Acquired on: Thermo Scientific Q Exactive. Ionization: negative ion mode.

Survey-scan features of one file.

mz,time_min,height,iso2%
155.064,13.87,3.8e4,-
96.939,13.90,5.8e4,-
141.070,13.93,1.3e5,-
83.001,13.95,3.2e4,-
98.974,13.96,3.5e4,-
96.939,14.01,5.6e4,-
140.963,14.02,1.6e5,-
83.001,14.02,4.2e4,-
141.071,14.05,1.6e5,-
98.974,14.08,3.2e4,-
141.071,14.13,2.1e5,-
140.964,14.15,1.6e5,-
156.999,14.15,1.2e5,-
243.010,14.17,9.3e4,-
281.249,14.17,6.9e4,-
116.044,14.17,5.5e4,-
303.233,14.17,4.4e4,-
120.987,14.17,4.0e4,-
136.863,14.17,3.2e4,-
111.020,14.18,3.2e5,-
117.056,14.18,2.6e5,-
116.035,14.18,1.8e5,-
130.051,14.18,1.3e5,-
92.034,14.18,8.7e4,-
118.051,14.18,8.1e4,-
144.067,14.18,7.7e4,-
127.997,14.18,7.4e4,-
143.991,14.18,6.4e4,-
83.049,14.18,5.8e4,-
158.082,14.18,5.8e4,-
72.993,14.18,4.9e4,-
116.973,14.18,4.8e4,-
127.015,14.18,4.4e4,-
299.202,14.18,3.9e4,-
172.098,14.18,3.7e4,-
153.017,14.18,3.5e4,-
140.963,14.24,1.3e5,-
96.939,14.26,5.6e4,-
83.001,14.26,4.2e4,-
154.940,14.26,4.0e4,-
97.000,14.30,5.0e4,-
96.939,14.33,5.1e4,-
105.955,14.34,4.2e4,-
140.963,14.38,1.4e5,-
141.071,14.42,1.7e5,-
97.000,14.42,5.3e4,-
155.063,14.42,4.0e4,-
83.049,14.42,3.8e4,-
97.000,14.50,4.9e4,-
96.939,14.56,5.0e4,-
154.940,14.56,4.0e4,-
148.907,14.57,5.0e4,-
115.004,14.58,3.2e4,-
156.999,14.59,1.2e5,-
140.963,14.60,1.3e5,-
98.974,14.62,3.3e4,-
141.071,14.64,1.6e5,-
97.000,14.64,5.0e4,-
155.064,14.65,4.0e4,-
181.009,14.72,8.1e4,-
141.071,14.74,1.6e5,-
96.939,14.81,4.6e4,-
154.940,14.81,4.0e4,-
140.963,14.83,1.6e5,-
140.964,14.87,1.6e5,-
246.981,14.88,5.3e4,-
198.954,14.91,5.2e4,-
155.064,14.92,3.9e4,-
83.049,14.92,3.8e4,-
97.000,14.93,4.7e4,-
156.998,14.95,1.2e5,-
162.960,14.95,3.7e4,-
97.001,14.97,3.3e4,-
140.964,15.01,1.6e5,-
83.001,15.01,4.2e4,-
155.063,15.04,4.0e4,-
98.025,15.06,2.5e5,-
120.038,15.06,1.7e5,-
141.071,15.06,1.6e5,-
269.212,15.06,7.7e4,-
130.051,15.06,7.5e4,-
92.034,15.06,5.5e4,-
119.077,15.06,5.1e4,-
121.039,15.06,3.2e4,-
83.001,15.14,3.7e4,-
96.939,15.16,4.5e4,-
154.941,15.16,3.8e4,-
141.071,15.19,1.6e5,-
97.001,15.19,4.4e4,-
140.963,15.22,1.5e5,-
204.971,15.24,6.6e4,-
140.963,15.31,1.6e5,-
156.999,15.33,1.1e5,-
213.015,15.34,6.4e4,-
74.024,15.36,2.5e5,-
141.070,15.36,1.7e5,-
123.057,15.36,1.5e5,-
129.077,15.36,1.4e5,-
86.025,15.36,5.7e4,-
83.049,15.36,4.3e4,-
